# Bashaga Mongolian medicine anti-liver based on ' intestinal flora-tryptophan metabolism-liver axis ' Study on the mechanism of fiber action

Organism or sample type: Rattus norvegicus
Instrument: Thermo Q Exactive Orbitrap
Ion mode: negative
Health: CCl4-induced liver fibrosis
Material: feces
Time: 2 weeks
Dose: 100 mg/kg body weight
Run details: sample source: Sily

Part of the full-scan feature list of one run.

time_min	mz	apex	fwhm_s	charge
3.49	361.1405	1.9e5	9	-
3.49	473.3226	1.7e5	11	-
3.49	211.0240	1.4e5	9	-
3.49	123.0438	1.0e5	21	-
3.49	337.0958	8.2e4	34	-
3.49	411.2025	6.2e4	19	-
3.52	343.0487	4.0e5	13	-
3.52	276.0181	3.6e5	9	-
3.52	295.1220	3.1e5	13	-
3.52	265.1059	2.0e5	17	-
3.52	239.0944	1.9e5	11	-
3.52	329.0695	1.4e5	13	-
3.52	254.0124	1.3e5	9	-
3.52	127.0136	4.7e4	26	-
3.56	241.0713	2.3e5	13	-
3.56	109.0393	1.0e5	17	-
3.56	106.0397	9.9e4	17	-
3.59	307.1218	4.6e5	11	-
3.59	333.1917	3.2e5	17	-
3.59	466.2918	3.1e5	11	1
3.59	423.0753	2.8e5	9	-
3.59	203.1281	2.8e5	13	-
3.59	343.0853	2.6e5	51	-
3.59	671.2754	2.4e5	11	-
3.59	377.2178	2.2e5	19	-
3.59	253.1077	2.2e5	11	-
3.59	275.0596	1.8e5	15	-
3.59	382.2314	1.6e5	13	-
3.59	299.1133	1.5e5	9	-
3.59	457.1171	1.5e5	15	-
3.59	723.5018	1.5e5	9	-
3.59	217.1439	1.3e5	13	-
3.59	435.2595	1.3e5	15	-
3.59	252.0332	1.1e5	15	-
3.59	291.1015	1.1e5	6	-
3.59	213.1126	9.2e4	28	-
3.59	261.1703	8.9e4	9	-
3.59	545.3327	7.3e4	17	-
3.63	435.1661	5.2e5	11	-
3.63	196.0065	4.7e5	9	-
3.63	349.1322	4.6e5	13	-
3.63	333.0994	4.4e5	13	-
3.63	237.0802	4.2e5	13	-
3.63	275.1498	3.3e5	11	-
3.63	319.2122	3.0e5	13	-
3.63	393.2859	2.8e5	11	-
3.63	456.2815	2.7e5	9	-
3.63	425.2179	2.5e5	39	-
3.63	399.0837	2.4e5	9	-
3.63	407.2648	2.0e5	19	-
3.63	181.0860	1.8e5	9	-
3.63	439.2923	1.8e5	9	-
3.63	423.2960	1.8e5	13	-
3.63	665.2821	1.8e5	17	-
3.63	303.1811	1.7e5	15	-
3.63	323.1611	1.7e5	11	-
3.63	325.0957	1.7e5	11	-
3.63	317.1600	1.6e5	28	-
3.63	481.1717	1.5e5	9	-
3.63	213.0761	1.4e5	22	-
3.63	591.2818	1.3e5	13	-
3.63	313.1290	1.3e5	13	-
3.63	221.0848	1.2e5	15	-
3.63	252.0872	1.1e5	9	-
3.63	331.1390	1.0e5	9	-
3.63	346.1036	1.0e5	22	-
3.63	439.1642	9.9e4	11	-
3.63	435.1310	9.8e4	13	-
3.63	194.9051	9.4e4	34	-
3.63	236.0720	8.7e4	9	-
3.63	468.2473	7.8e4	11	-
3.63	154.0610	7.3e4	13	-
3.63	426.1878	7.0e4	11	-
3.63	437.1477	6.8e4	13	-
3.63	286.1376	6.7e4	17	-
3.63	515.3218	6.6e4	15	-
3.63	453.2159	6.4e4	11	-
3.67	137.0232	2.2e5	9	-
3.70	591.3182	3.9e5	11	-
3.70	364.1611	3.5e5	6	-
3.70	211.0968	3.2e5	6	-
3.70	403.1406	3.1e5	30	-
3.70	339.0944	2.2e5	9	-
3.70	511.2909	1.9e5	32	-
3.70	386.0963	1.6e5	15	-
3.70	276.0852	1.4e5	13	-
3.70	635.3102	1.0e5	13	-
3.74	419.2108	5.3e5	15	-
3.74	417.1191	5.2e5	13	-
3.74	579.1505	4.8e5	15	-
3.74	313.1655	4.8e5	26	-
3.74	299.1498	4.8e5	13	-
3.74	471.2419	4.8e5	11	-
3.74	353.1271	4.8e5	13	-
3.74	289.0749	4.4e5	15	-
3.74	450.2972	4.1e5	9	-
3.74	309.1013	3.6e5	17	-
3.74	405.2492	3.4e5	28	-
3.74	347.2074	3.3e5	11	-
3.74	528.3252	2.9e5	21	-
3.74	331.1761	2.5e5	41	-
3.74	613.1918	2.4e5	15	-
3.74	315.1437	2.3e5	17	-
3.74	401.1245	2.2e5	13	-
3.74	499.1997	2.2e5	23	-
3.74	487.0336	2.1e5	9	-
3.74	373.0942	2.1e5	15	-
3.74	513.3072	2.1e5	13	-
3.74	347.1500	2.1e5	9	-
3.74	530.2534	2.0e5	13	-
3.74	255.1235	2.0e5	34	-
3.74	341.1027	2.0e5	9	-
3.74	619.3149	1.9e5	23	-
3.74	541.3017	1.8e5	26	-
3.74	233.1542	1.6e5	17	-
3.74	283.0852	1.5e5	17	-
3.74	454.2659	1.5e5	15	-
3.74	445.1529	1.5e5	30	-
3.74	291.1811	1.4e5	13	-
3.74	379.1426	1.4e5	34	-
3.74	179.0339	1.2e5	13	-
3.74	539.2860	1.1e5	6	-
3.74	417.1578	1.1e5	28	-
3.74	443.1740	1.1e5	24	-
3.74	288.1532	1.0e5	19	-
3.74	415.1427	1.0e5	11	-
3.77	363.1812	5.3e5	8	-
3.77	283.1186	5.0e5	15	-
3.77	317.1059	5.0e5	15	-
3.77	391.1403	4.5e5	24	-
3.77	439.2693	4.4e5	21	-
3.77	131.0701	3.6e5	8	-
3.77	429.1582	3.6e5	21	-
3.77	229.1076	3.6e5	19	-
3.77	335.1168	3.3e5	26	-
3.77	503.2320	3.2e5	17	-
3.77	449.1842	2.9e5	23	-
3.77	244.0694	2.4e5	15	-
3.77	345.1917	2.4e5	28	-
3.77	429.1951	2.1e5	13	-
3.77	401.1633	1.9e5	30	-
3.77	473.1847	1.9e5	30	-
3.77	377.1611	1.9e5	19	-
3.77	267.0904	1.8e5	13	-
3.77	363.1103	1.7e5	17	-
3.77	419.2283	1.7e5	15	-
3.77	555.3171	1.7e5	34	-
3.77	530.3409	1.7e5	17	-
3.77	559.2574	1.7e5	19	-
3.77	589.3043	1.6e5	28	-
3.77	171.1016	1.2e5	21	-
3.77	151.0389	1.2e5	17	-
3.77	491.1947	1.2e5	17	-
3.81	497.3118	5.3e5	28	1
3.81	429.0277	5.3e5	8	-
3.81	351.0845	5.2e5	8	-
3.81	241.1441	5.1e5	17	-
3.81	269.1392	4.7e5	23	-
3.81	481.1644	4.7e5	8	-
3.81	247.1547	4.6e5	15	-
3.81	357.1919	4.3e5	28	-
3.81	311.1498	3.7e5	17	-
3.81	299.0957	3.6e5	11	-
3.81	239.1284	3.6e5	17	-
3.81	193.0498	3.4e5	11	-
3.81	297.1341	3.3e5	21	-
3.81	355.0851	2.7e5	11	-
3.81	327.0904	2.2e5	21	-
3.81	417.2130	1.9e5	15	-
3.81	305.1505	1.7e5	17	-
3.81	261.0799	1.6e5	13	-
3.81	185.0811	1.6e5	13	-
3.81	263.1286	1.6e5	11	-
3.81	282.0852	1.6e5	21	-
3.81	535.3116	1.5e5	15	-
3.81	555.1869	1.5e5	11	-
3.81	483.2601	1.5e5	24	-
3.81	227.0920	1.5e5	32	-
3.81	427.1791	1.3e5	11	-
3.81	667.2859	1.3e5	8	-
3.81	443.1381	1.1e5	19	-
3.84	197.0810	3.8e5	8	-
3.84	351.1115	3.8e5	17	-
3.84	308.0055	3.6e5	8	-
3.84	289.1113	3.0e5	17	-
3.84	633.2436	2.7e5	8	-
3.84	615.2076	2.7e5	11	-
3.84	541.3381	2.7e5	32	-
3.84	249.0799	2.3e5	13	-
3.84	543.2629	2.2e5	43	-
3.84	597.1613	2.2e5	13	-
3.84	375.2024	2.2e5	26	-
3.84	261.1605	2.0e5	8	-
3.84	574.3042	2.0e5	11	-
3.84	599.1765	1.9e5	8	-
3.84	621.3302	1.3e5	17	-
3.84	452.2498	1.3e5	19	-
3.88	385.2230	5.2e5	45	-
3.88	285.1341	5.1e5	36	-
3.88	421.1521	5.0e5	17	-
3.88	433.1897	4.8e5	26	1
3.88	525.3066	4.6e5	24	1
3.88	433.1504	4.4e5	15	-
3.88	425.3019	4.3e5	8	-
3.88	315.1812	4.3e5	36	-
3.88	297.1704	4.2e5	34	-
3.88	631.2387	4.1e5	11	-
3.88	379.2965	4.1e5	8	-
3.88	383.2075	4.1e5	34	1
3.88	539.3224	3.9e5	43	1
3.88	571.2182	3.8e5	13	-
3.88	361.0933	3.8e5	19	-
3.88	470.2288	3.7e5	15	-
3.88	381.1585	3.4e5	21	-
3.88	327.1811	3.2e5	21	-
3.88	317.1504	3.2e5	9	-
3.88	571.2550	3.0e5	19	-
3.88	267.1236	2.8e5	13	-
3.88	337.1325	2.7e5	17	-
3.88	555.2630	2.5e5	41	-
3.88	452.1196	2.5e5	13	-
3.88	465.1794	2.4e5	23	-
3.88	489.2704	2.3e5	15	-
3.88	343.1760	2.3e5	19	-
3.88	523.2907	2.3e5	28	-
3.88	437.2207	2.2e5	24	-
3.88	373.1301	2.0e5	34	-
3.88	408.2236	1.9e5	13	-
3.88	561.2733	1.8e5	26	-
3.88	329.1967	1.8e5	47	-
3.88	399.2022	1.8e5	52	-
3.88	461.3232	1.7e5	13	-
3.88	325.1306	1.6e5	19	-
3.88	341.1600	1.5e5	28	-
3.88	353.1606	1.4e5	41	-
3.88	371.1708	1.3e5	23	-
3.88	521.2755	1.2e5	26	-
3.88	605.3358	1.2e5	34	-
3.88	325.1654	1.2e5	37	-
3.91	291.0908	5.0e5	13	-
3.91	163.0389	4.5e5	11	-
3.91	495.2960	4.5e5	24	-
3.91	489.0491	4.2e5	9	-
3.91	265.1443	4.0e5	21	-
3.91	425.1849	3.7e5	19	-
3.91	483.2054	3.4e5	26	-
3.91	533.2956	3.1e5	26	-
3.91	284.1291	2.9e5	6	-
3.91	507.2959	2.9e5	45	-
3.91	551.3225	2.8e5	17	-
3.91	337.1656	2.8e5	19	-
3.91	417.1952	2.8e5	36	-
3.91	391.1033	2.7e5	11	-
3.91	882.3996	2.7e5	9	-
3.91	527.2673	2.6e5	28	-
3.91	447.1685	2.6e5	23	-
3.91	537.3067	2.5e5	32	-
3.91	435.2052	2.3e5	32	-
3.91	573.2730	2.2e5	24	-
3.91	617.2988	2.1e5	21	-
3.91	467.1949	1.8e5	15	-
3.91	435.2386	1.8e5	32	-
3.91	643.3336	1.6e5	8	-
3.91	499.3275	1.6e5	32	-
3.91	515.2313	1.5e5	34	-
3.91	547.2932	1.4e5	26	-
3.91	587.2512	1.3e5	13	-
3.95	645.2549	4.6e5	11	-
3.95	493.3000	4.2e5	9	-
3.95	409.2225	4.1e5	45	-
3.95	420.2139	3.8e5	9	-
3.95	267.1600	3.7e5	24	-
3.95	541.2462	2.7e5	28	-
3.95	557.2778	2.7e5	24	-
3.95	333.1374	2.6e5	23	-
3.95	585.3095	2.5e5	22	-
3.95	373.1865	2.5e5	24	-
3.95	445.3280	2.5e5	11	-
3.95	567.3531	2.4e5	24	-
3.95	355.1761	2.3e5	36	-
3.95	259.1813	2.2e5	21	-
3.95	575.2875	2.1e5	15	-
3.95	524.3304	1.8e5	45	-
3.95	453.2496	1.6e5	30	-
3.95	553.3014	1.5e5	24	-
3.95	455.1742	1.5e5	28	-
3.95	557.2413	1.5e5	28	-
3.95	569.3329	1.5e5	26	-
3.95	411.2022	1.5e5	17	-
3.95	367.1760	1.3e5	37	-
3.95	433.2438	1.3e5	23	-
3.95	543.3174	1.2e5	26	-
3.95	553.1713	1.2e5	21	-
3.95	483.3074	1.1e5	11	-
3.99	599.2131	5.3e5	11	-
3.99	651.2912	5.2e5	13	-
3.99	407.1348	5.1e5	9	-
3.99	687.2695	4.9e5	13	-
3.99	515.3118	4.2e5	11	1
3.99	279.1234	3.9e5	15	-
3.99	483.2360	3.2e5	9	-
3.99	331.1550	3.0e5	11	-
3.99	301.0715	2.8e5	9	-
3.99	325.2017	2.7e5	34	-
3.99	225.0762	2.7e5	15	-
3.99	629.2231	2.5e5	17	-
3.99	431.2287	2.4e5	28	-
3.99	301.1093	2.4e5	30	-
3.99	603.3206	2.1e5	43	-
3.99	601.3043	2.0e5	34	-
3.99	369.1916	2.0e5	24	-
3.99	450.2342	1.8e5	13	-
3.99	395.2077	1.8e5	43	-
3.99	638.2796	1.6e5	11	-
3.99	777.2383	1.5e5	13	-
3.99	397.1867	1.4e5	17	-
3.99	365.1628	1.3e5	56	-
3.99	616.2471	1.3e5	13	-
3.99	659.3292	1.2e5	15	-
3.99	559.2938	1.2e5	15	-
4.02	391.2703	5.2e5	24	-
4.02	581.1659	5.1e5	13	1
4.02	537.3430	4.3e5	37	1
4.02	235.0642	4.3e5	13	-
4.02	430.2265	4.2e5	19	-
4.02	510.3150	2.3e5	24	-
4.02	605.1638	1.5e5	11	-
4.02	387.2027	1.5e5	39	-
4.02	948.4223	1.4e5	9	-
4.02	553.3734	1.3e5	30	-
4.06	439.2826	5.3e5	9	-
4.06	456.2714	4.4e5	11	-
4.06	155.1066	4.1e5	13	-
4.06	385.1325	3.8e5	11	-
4.06	301.1442	3.4e5	9	-
4.06	689.2857	3.3e5	11	1
4.06	605.2978	2.8e5	11	-
4.06	451.2003	2.8e5	13	-
4.06	355.2488	2.5e5	15	-
4.06	550.2230	2.3e5	9	-
4.06	569.2022	2.2e5	19	-
4.06	429.2509	2.2e5	15	-
4.06	555.2243	2.1e5	17	-
4.06	353.1968	1.6e5	36	-
4.06	517.3002	1.6e5	34	-
4.09	375.2751	5.3e5	24	-
4.09	227.0919	5.2e5	9	-
4.09	615.2446	4.5e5	17	-
4.09	631.2752	3.3e5	9	-
4.09	627.2074	3.2e5	13	-
4.09	569.2791	3.2e5	17	-
4.09	661.2494	2.5e5	9	-
4.09	519.3155	2.4e5	17	-
4.09	944.3903	1.8e5	19	-
4.09	457.1899	1.7e5	26	-
4.09	228.0745	1.5e5	36	-
4.09	542.2967	1.3e5	26	-
4.09	599.2886	1.2e5	36	-
4.13	341.1967	5.0e5	56	-
4.13	144.0443	5.0e5	11	-
4.13	401.2178	5.0e5	41	1
4.13	377.2807	4.8e5	9	-
4.13	369.2279	4.5e5	64	1
4.13	413.2550	3.0e5	32	-
4.13	413.1635	3.0e5	47	-
4.13	363.2385	2.9e5	13	-
4.13	343.1192	2.9e5	22	-
4.13	309.1343	2.9e5	13	-
4.13	597.1971	2.7e5	11	-
4.13	393.2644	2.3e5	17	-
4.13	255.1599	2.1e5	15	-
4.13	539.3583	1.9e5	54	-
4.13	459.2057	1.7e5	15	-
4.13	373.2229	1.5e5	30	-
4.13	419.3125	1.5e5	15	-
4.13	236.0720	1.5e5	28	-
4.13	521.3325	1.4e5	11	-
4.13	438.2707	1.1e5	17	-
4.16	139.1116	4.2e5	9	-
4.16	440.2748	4.0e5	13	-
4.16	455.1380	2.8e5	6	-
4.16	409.2593	2.7e5	13	-
4.16	183.1017	2.6e5	6	-
4.16	392.1805	2.5e5	13	-
4.16	489.2859	2.4e5	15	-
4.16	407.2440	2.1e5	17	-
4.16	269.1757	1.9e5	17	-
4.16	558.3096	1.7e5	15	-
4.16	493.2801	1.6e5	47	-
4.16	313.2019	1.4e5	9	-
4.16	417.2280	1.3e5	24	-
4.16	520.3358	1.2e5	13	-
4.16	565.3379	1.2e5	36	-
4.16	443.1742	1.1e5	9	-
4.16	587.2890	1.1e5	32	-
4.16	451.2347	1.0e5	24	-
4.16	571.2932	9.2e4	15	-
4.20	419.1713	4.0e5	11	-
4.20	401.2540	3.1e5	13	-
4.20	521.3118	2.9e5	54	1
